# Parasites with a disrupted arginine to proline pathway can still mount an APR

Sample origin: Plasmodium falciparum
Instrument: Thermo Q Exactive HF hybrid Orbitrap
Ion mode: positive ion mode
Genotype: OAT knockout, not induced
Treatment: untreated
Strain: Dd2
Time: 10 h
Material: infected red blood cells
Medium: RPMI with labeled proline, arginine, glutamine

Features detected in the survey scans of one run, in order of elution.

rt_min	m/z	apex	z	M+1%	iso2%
14.04	147.168	7.0e5	-	-	-
14.04	194.154	4.1e5	-	-	-
14.05	100.075	3.8e6	1	6	-
14.05	118.086	1.1e6	-	-	-
14.05	182.985	8.0e5	-	-	-
14.05	184.073	5.2e5	-	-	-
14.05	163.133	8.3e5	-	-	-
14.05	197.173	5.2e5	-	-	-
14.06	118.065	7.9e5	-	-	-
14.07	163.133	8.7e5	-	-	-
14.07	130.159	7.9e5	-	-	-
14.07	84.960	6.9e5	-	-	-
14.07	147.169	6.3e5	-	-	-
14.07	194.154	4.7e5	-	-	-
14.07	129.139	5.1e5	-	-	-
14.08	231.116	1.3e6	-	-	-
14.08	167.013	5.0e5	-	-	-
14.08	100.076	3.9e6	-	-	-
14.08	141.958	1.2e6	-	-	-
14.08	182.985	7.7e5	-	-	-
14.09	100.076	3.5e6	-	-	-
14.10	129.139	4.6e5	-	-	-
14.10	231.116	1.2e6	-	-	-
14.10	118.065	7.7e5	-	-	-
14.10	197.173	4.9e5	-	-	-
14.10	100.075	3.7e6	-	-	-
14.10	158.027	3.3e6	-	-	-
14.10	216.085	2.1e6	-	-	-
14.11	74.096	9.1e5	-	-	-
14.11	167.013	5.4e5	-	-	-
14.11	163.133	8.8e5	-	-	-
14.12	130.159	7.6e5	-	-	-
14.12	187.225	1.6e6	-	-	-
14.13	184.073	4.5e5	-	-	-
14.14	118.086	1.1e6	-	-	-
14.14	194.115	4.5e5	-	-	-
14.14	187.225	1.7e6	-	-	-
14.14	172.133	9.3e5	-	-	-
14.14	74.096	8.8e5	-	-	-
14.14	130.159	8.6e5	-	-	-
14.14	144.982	5.2e5	-	-	-
14.14	129.139	5.1e5	-	-	-
14.14	124.087	4.3e5	-	-	-
14.14	118.065	7.4e5	-	-	-
14.15	231.116	1.4e6	-	-	-
14.16	74.096	9.0e5	-	-	-
14.16	182.985	8.1e5	-	-	-
14.16	197.173	5.2e5	-	-	-
14.16	100.076	3.6e6	-	-	-
14.16	118.086	1.2e6	-	-	-
14.16	184.073	4.5e5	-	-	-
14.16	194.115	4.3e5	-	-	-
14.17	141.958	1.2e6	-	-	-
14.17	187.225	1.7e6	-	-	-
14.17	84.960	5.8e5	-	-	-
14.18	100.075	3.6e6	-	-	-
14.18	172.133	1.0e6	-	-	-
14.18	144.982	5.3e5	-	-	-
14.21	163.133	8.3e5	-	-	-
14.21	118.065	8.1e5	-	-	-
14.21	197.173	4.9e5	1	8	-
14.21	129.139	4.9e5	-	-	-
14.21	124.087	4.4e5	-	-	-
14.21	100.076	3.8e6	-	-	-
14.21	84.960	5.7e5	-	-	-
14.22	216.085	2.2e6	-	-	-
14.22	158.027	3.4e6	1	7	-
14.22	141.000	1.2e6	-	-	-
14.23	172.133	9.7e5	-	-	-
14.23	163.133	8.2e5	-	-	-
14.24	141.958	1.3e6	-	-	-
14.24	182.985	8.7e5	-	-	-
14.24	130.159	8.1e5	-	-	-
14.24	84.960	6.0e5	-	-	-
14.24	194.154	4.1e5	-	-	-
14.24	124.087	4.0e5	-	-	-
14.24	100.076	3.5e6	-	-	-
14.25	144.982	5.3e5	-	-	-
14.25	158.027	3.2e6	-	-	-
14.26	118.086	1.2e6	-	-	-
14.26	130.159	8.6e5	-	-	-
14.26	74.096	8.8e5	-	-	-
14.26	184.073	4.2e5	-	-	-
14.26	171.149	4.1e5	-	-	-
14.27	187.225	1.6e6	-	-	-
14.27	144.982	5.4e5	-	-	-
14.27	172.133	1.0e6	-	-	-
14.27	194.115	5.1e5	-	-	-
14.28	187.225	1.8e6	-	-	-
14.28	130.159	8.6e5	-	-	-
14.28	118.065	7.8e5	-	-	-
14.28	141.000	1.1e6	-	-	-
14.28	214.084	4.6e5	-	-	-
14.29	172.133	9.3e5	-	-	-
14.29	182.985	8.9e5	-	-	-
14.29	163.133	7.7e5	-	-	-
14.30	199.189	6.8e5	-	-	-
14.32	84.960	5.7e5	-	-	-
14.32	199.189	8.1e5	1	7	-
14.32	100.075	3.7e6	1	6	-
14.32	172.133	9.4e5	-	-	-
14.32	74.096	9.3e5	-	-	-
14.32	182.985	8.9e5	-	-	-
14.32	130.159	8.2e5	-	-	-
14.32	129.139	4.2e5	-	-	-
14.32	184.073	3.9e5	-	-	-
14.33	141.958	1.2e6	-	-	-
14.33	197.173	5.8e5	1	8	-
14.33	124.087	3.9e5	-	-	-
14.33	194.154	4.1e5	-	-	-
14.33	77.038	3.8e5	-	-	-
14.34	118.086	1.1e6	-	-	-
14.34	197.173	4.3e5	1	11	-
14.35	187.225	1.6e6	-	-	-
14.35	184.073	3.9e5	-	-	-
14.35	100.075	3.7e6	-	-	-
14.35	74.096	8.9e5	-	-	-
14.36	216.085	2.1e6	-	-	-
14.36	231.116	1.4e6	-	-	-
14.36	214.094	4.6e5	1	8	-
14.36	84.960	5.7e5	-	-	-
14.37	118.065	7.4e5	-	-	-
14.37	197.173	4.9e5	-	-	-
14.38	163.133	8.1e5	-	-	-
14.38	84.960	5.8e5	-	-	-
14.38	184.073	4.0e5	-	-	-
14.39	100.076	3.7e6	-	-	-
14.39	125.986	1.5e6	-	-	-
14.39	141.958	1.3e6	-	-	-
14.39	172.133	1.0e6	-	-	-
14.39	194.154	4.6e5	-	-	-
14.39	129.139	4.3e5	-	-	-
14.39	124.087	3.9e5	-	-	-
14.39	163.133	9.1e5	-	-	-
14.39	74.096	8.7e5	-	-	-
14.41	158.027	3.2e6	-	-	-
14.42	187.225	1.7e6	-	-	-
14.42	141.000	1.1e6	-	-	-
14.42	158.027	2.7e6	-	-	-
14.43	194.154	4.3e5	-	-	-
14.44	130.159	8.4e5	-	-	-
14.44	197.173	5.7e5	-	-	-
14.44	124.087	4.0e5	-	-	-
14.44	182.985	1.1e6	-	-	-
14.44	172.133	1.0e6	-	-	-
14.44	167.013	6.2e5	-	-	-
14.44	194.115	5.3e5	-	-	-
14.44	184.073	4.3e5	-	-	-
14.46	141.958	1.3e6	-	-	-
14.46	172.133	1.0e6	-	-	-
14.46	74.096	9.1e5	-	-	-
14.46	130.159	8.6e5	-	-	-
14.46	118.065	7.8e5	-	-	-
14.46	84.960	6.1e5	-	-	-
14.47	84.960	5.7e5	-	-	-
14.47	171.149	4.3e5	-	-	-
14.47	129.139	4.1e5	-	-	-
14.49	74.096	8.7e5	-	-	-
14.49	172.133	8.9e5	-	-	-
14.50	130.159	9.0e5	-	-	-
14.50	194.154	4.1e5	-	-	-
14.50	129.139	4.0e5	-	-	-
14.50	118.086	1.3e6	-	-	-
14.50	141.000	1.1e6	-	-	-
14.50	144.982	5.7e5	-	-	-
14.51	100.076	3.7e6	1	6	-
14.51	84.960	5.7e5	-	-	-
14.52	100.076	3.7e6	1	6	-
14.52	187.225	1.7e6	-	-	-
14.52	125.986	1.5e6	-	-	-
14.53	130.159	8.3e5	-	-	-
14.53	84.960	5.9e5	-	-	-
14.53	194.154	4.2e5	-	-	-
14.54	141.000	1.1e6	-	-	-
14.54	158.027	3.4e6	-	-	-
14.54	216.085	2.3e6	-	-	-
14.54	118.065	7.6e5	-	-	-
14.55	172.133	9.2e5	-	-	-
14.55	144.982	4.8e5	-	-	-
14.56	231.116	1.3e6	-	-	-
14.56	141.000	1.1e6	-	-	-
14.57	118.086	1.2e6	-	-	-
14.57	74.096	8.9e5	-	-	-
14.57	84.960	6.0e5	-	-	-
14.57	194.115	5.0e5	-	-	-
14.58	100.076	3.4e6	-	-	-
14.58	187.225	1.7e6	-	-	-
14.58	144.982	5.4e5	-	-	-
14.58	231.116	1.4e6	-	-	-
14.59	130.159	8.1e5	-	-	-
14.59	84.960	6.2e5	-	-	-
14.59	194.154	4.1e5	-	-	-
14.59	172.133	9.8e5	-	-	-
14.59	163.133	8.9e5	-	-	-
14.59	129.139	4.0e5	-	-	-
14.60	158.027	2.8e6	-	-	-
14.61	130.159	7.9e5	-	-	-
14.61	197.173	5.4e5	1	8	-
14.61	167.013	5.2e5	-	-	-
14.61	194.115	4.6e5	-	-	-
14.61	124.087	4.1e5	-	-	-
14.61	84.960	5.6e5	-	-	-
14.61	194.154	3.9e5	-	-	-
14.62	100.076	3.6e6	-	-	-
14.63	141.959	1.4e6	-	-	-
14.63	172.133	1.0e6	-	-	-
14.63	84.960	5.8e5	-	-	-
14.63	147.168	5.2e5	-	-	-
14.63	194.115	5.1e5	-	-	-
14.63	158.027	3.2e6	-	-	-
14.64	118.065	8.0e5	-	-	-
14.65	187.225	1.7e6	-	-	-
14.65	194.154	3.9e5	-	-	-
14.66	197.173	5.3e5	-	-	-
14.67	74.096	8.6e5	-	-	-
14.67	118.065	7.3e5	-	-	-
14.67	163.133	8.5e5	-	-	-
14.67	194.154	4.2e5	-	-	-
14.68	100.076	3.5e6	-	-	-
14.70	182.985	1.0e6	-	-	-
14.70	144.982	5.8e5	-	-	-
14.70	197.173	5.6e5	1	8	-
14.70	194.154	4.4e5	-	-	-
14.70	171.149	3.9e5	-	-	-
14.70	279.093	1.8e6	-	-	-
14.70	125.986	1.6e6	-	-	-
14.70	163.133	8.3e5	-	-	-
14.70	124.087	4.2e5	-	-	-
14.70	129.139	4.1e5	-	-	-
14.72	118.086	1.2e6	-	-	-
14.72	130.159	9.2e5	-	-	-
14.72	147.168	5.5e5	-	-	-
14.72	144.982	5.3e5	-	-	-
14.72	84.960	5.3e5	-	-	-
14.73	194.154	4.0e5	-	-	-
14.73	74.096	8.3e5	-	-	-
14.74	141.000	1.1e6	-	-	-
14.74	118.065	8.0e5	-	-	-
14.74	197.173	5.0e5	1	10	-
14.75	172.133	8.9e5	-	-	-
14.75	100.076	3.8e6	-	-	-
14.75	144.982	5.2e5	-	-	-
14.75	194.154	4.0e5	-	-	-
14.76	141.000	1.0e6	-	-	-
14.77	163.133	8.2e5	-	-	-
14.77	125.986	1.5e6	-	-	-
14.77	172.133	9.4e5	-	-	-
14.77	84.960	5.9e5	-	-	-
14.78	100.076	3.8e6	-	-	-
14.78	197.173	5.3e5	1	7	-
14.78	124.087	4.0e5	-	-	-
14.78	74.096	8.3e5	-	-	-
14.78	118.065	7.7e5	-	-	-
14.80	125.986	1.4e6	-	-	-
14.80	84.960	6.0e5	-	-	-
14.81	130.159	8.7e5	-	-	-
14.81	214.083	4.1e5	-	-	-
14.81	194.154	4.0e5	-	-	-
14.82	130.159	8.4e5	-	-	-
14.82	172.133	9.9e5	-	-	-
14.82	194.115	4.8e5	-	-	-
14.82	124.087	4.4e5	-	-	-
14.83	141.958	1.4e6	-	-	-
14.83	118.065	7.8e5	-	-	-
14.83	187.225	1.7e6	-	-	-
14.83	74.096	8.5e5	-	-	-
14.84	163.133	8.4e5	-	-	-
14.84	167.013	5.6e5	-	-	-
14.84	167.013	4.4e5	-	-	-
14.84	194.154	4.1e5	-	-	-
14.85	118.086	1.1e6	-	-	-
14.86	147.169	4.0e5	-	-	-
14.86	118.065	8.4e5	-	-	-
14.88	125.986	1.5e6	-	-	-
14.88	182.985	1.2e6	-	-	-
14.88	197.173	5.4e5	-	-	-
14.88	194.154	4.5e5	-	-	-
14.88	124.087	4.1e5	-	-	-
14.88	171.149	3.9e5	-	-	-
14.88	158.027	3.3e6	-	-	-
14.89	118.065	8.1e5	-	-	-
14.89	172.133	9.6e5	-	-	-
14.90	187.225	1.7e6	-	-	-
14.90	194.154	4.3e5	-	-	-
14.90	100.076	3.9e6	-	-	-
14.90	194.115	5.6e5	-	-	-
14.91	118.086	1.2e6	-	-	-
14.91	74.096	8.5e5	-	-	-
14.92	163.133	8.2e5	-	-	-
14.92	84.960	5.9e5	-	-	-
14.93	141.000	1.3e6	-	-	-
14.93	74.096	8.6e5	-	-	-
14.94	158.027	3.7e6	-	-	-
14.94	216.085	2.4e6	-	-	-
14.94	231.116	1.5e6	-	-	-
14.94	172.133	1.0e6	-	-	-
14.95	163.133	8.9e5	-	-	-
14.95	84.960	6.2e5	-	-	-
14.95	197.173	5.8e5	-	-	-
14.95	124.087	4.3e5	-	-	-
14.96	172.133	8.4e5	-	-	-
14.96	194.154	4.1e5	-	-	-
14.97	100.076	3.8e6	-	-	-
14.97	141.958	1.5e6	-	-	-
14.97	141.000	1.1e6	-	-	-
14.97	182.985	1.0e6	-	-	-
14.97	130.159	8.4e5	-	-	-
14.97	74.096	8.2e5	-	-	-
14.97	84.960	6.0e5	-	-	-
14.99	187.225	1.4e6	-	-	-
14.99	215.089	4.4e5	-	-	-
14.99	214.084	4.0e5	-	-	-
14.99	118.065	8.1e5	-	-	-
14.99	125.986	1.4e6	-	-	-
15.00	141.958	1.4e6	-	-	-
15.00	182.985	9.8e5	-	-	-
15.00	118.065	7.0e5	-	-	-
15.01	118.086	1.1e6	-	-	-
15.03	118.086	1.1e6	-	-	-
15.04	141.958	1.5e6	-	-	-
15.04	182.985	1.0e6	-	-	-
15.05	74.096	8.6e5	-	-	-
15.05	124.087	3.9e5	-	-	-
15.05	100.076	3.8e6	1	6	-
15.05	118.086	1.2e6	-	-	-
15.06	163.133	7.7e5	-	-	-
15.06	279.093	1.8e6	-	-	-
15.06	130.159	9.3e5	-	-	-
15.06	74.096	8.7e5	-	-	-
15.07	163.133	8.3e5	-	-	-
15.07	144.982	5.5e5	-	-	-
15.07	141.000	1.1e6	1	7	-
15.07	194.154	4.1e5	-	-	-
15.08	100.076	3.8e6	-	-	-
15.08	158.027	2.6e6	-	-	-
15.09	141.000	1.0e6	1	8	-
15.09	118.065	7.9e5	-	-	-
15.09	199.189	7.8e5	-	-	-
15.09	84.960	6.2e5	-	-	-
15.09	124.087	3.9e5	-	-	-
15.12	125.986	1.5e6	-	-	-
15.12	84.960	5.9e5	-	-	-
15.12	194.115	4.7e5	-	-	-
15.13	163.133	8.8e5	-	-	-
15.13	100.076	3.4e6	-	-	-
15.13	141.000	1.1e6	-	-	-
15.13	74.096	8.2e5	-	-	-
15.14	100.076	3.7e6	-	-	-
15.14	182.985	1.1e6	-	-	-
15.14	194.115	5.0e5	-	-	-
15.15	74.096	8.2e5	-	-	-
15.16	84.960	5.8e5	-	-	-
15.16	197.173	5.5e5	-	-	-
15.16	144.982	5.4e5	-	-	-
15.17	172.133	9.6e5	-	-	-
15.17	158.027	3.4e6	-	-	-
15.17	141.000	1.2e6	-	-	-
15.17	215.089	4.3e5	-	-	-
15.18	100.076	3.6e6	-	-	-
15.18	118.065	7.7e5	-	-	-
15.18	194.115	4.6e5	-	-	-
15.19	187.225	1.8e6	-	-	-
15.19	130.159	8.5e5	-	-	-
15.19	163.133	8.0e5	-	-	-
15.19	194.154	4.1e5	-	-	-
15.19	118.065	7.7e5	-	-	-
15.20	214.083	4.1e5	-	-	-
15.20	215.089	4.2e5	-	-	-
15.21	74.096	8.0e5	-	-	-
15.22	100.076	3.7e6	-	-	-
15.22	206.152	6.1e5	2	22	-
15.22	84.960	6.0e5	-	-	-
15.23	124.087	4.0e5	-	-	-
15.23	100.076	3.7e6	-	-	-
15.23	125.986	1.5e6	-	-	-
15.23	206.152	7.7e5	-	-	-
15.23	197.173	5.4e5	-	-	-
15.24	125.986	1.4e6	-	-	-
15.25	84.960	6.1e5	-	-	-
15.25	231.116	1.4e6	-	-	-
15.27	100.076	3.8e6	-	-	-
15.27	158.027	3.0e6	-	-	-
15.27	141.000	1.1e6	-	-	-
15.27	118.065	7.9e5	-	-	-
15.29	100.076	3.6e6	-	-	-
15.30	100.076	3.5e6	-	-	-
15.30	141.958	1.5e6	-	-	-
15.30	130.159	9.5e5	-	-	-
15.30	163.133	8.7e5	-	-	-
15.31	118.086	1.2e6	-	-	-
15.31	182.985	1.1e6	-	-	-
15.31	172.133	1.0e6	-	-	-
15.31	74.096	8.5e5	-	-	-
15.31	124.087	4.0e5	-	-	-
15.31	84.960	5.7e5	-	-	-
15.31	171.149	3.9e5	-	-	-
15.32	100.075	3.6e6	-	-	-
15.32	206.152	1.1e6	2	23	-
15.32	182.985	1.1e6	-	-	-
15.32	194.115	5.4e5	-	-	-
